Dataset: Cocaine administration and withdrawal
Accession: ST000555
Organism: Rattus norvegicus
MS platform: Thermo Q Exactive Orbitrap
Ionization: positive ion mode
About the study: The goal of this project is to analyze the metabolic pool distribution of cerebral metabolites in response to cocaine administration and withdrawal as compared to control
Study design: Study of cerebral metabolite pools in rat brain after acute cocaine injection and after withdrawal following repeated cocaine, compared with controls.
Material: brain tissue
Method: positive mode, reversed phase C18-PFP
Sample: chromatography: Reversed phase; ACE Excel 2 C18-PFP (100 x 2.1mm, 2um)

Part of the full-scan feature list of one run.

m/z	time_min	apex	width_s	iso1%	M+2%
776.9	3.19	3.1e4	4	-	-
660.1	3.19	3.1e4	2	-	-
377.9	3.19	2.9e4	3	-	-
697.9	3.20	5.5e4	4	-	-
626.6	3.20	3.8e4	3	-	-
940.5	3.20	3.6e4	3	-	-
370.3	3.20	3.5e4	2	-	-
760.3	3.20	3.4e4	6	-	-
771.4	3.20	3.3e4	5	-	-
251.2	3.20	3.0e4	3	-	-
962.4	3.20	2.8e4	2	-	-
762.1	3.21	7.4e4	4	-	-
809.4	3.21	5.4e4	3	52	-
941.2	3.21	3.9e4	2	-	-
709.7	3.21	3.1e4	3	-	-
954.3	3.21	2.8e4	5	-	-
870.2	3.21	2.8e4	3	-	-
897.8	3.21	8.4e4	2	-	-
770.9	3.21	5.1e4	2	-	-
495.2	3.21	4.7e4	2	-	-
706.0	3.21	4.3e4	3	45	-
912.4	3.21	3.8e4	5	-	-
672.5	3.21	3.7e4	3	-	-
496.3	3.21	3.7e4	2	41	-
904.6	3.21	3.6e4	3	-	-
604.5	3.21	3.3e4	4	-	-
710.3	3.21	2.9e4	4	-	-
790.8	3.22	5.6e4	5	-	-
714.4	3.22	4.3e4	4	-	-
743.2	3.22	3.8e4	5	-	-
143.2	3.22	3.6e4	35	-	-
903.5	3.22	3.1e4	4	-	-
206.2	3.23	9.3e4	3	-	-
315.2	3.23	7.1e4	2	-	-
791.5	3.23	5.1e4	4	-	-
222.3	3.23	4.9e4	4	-	-
316.2	3.23	3.9e4	2	-	-
746.1	3.23	3.8e4	3	-	-
224.1	3.23	3.3e4	18	-	-
223.1	3.23	1.1e5	3	-	-
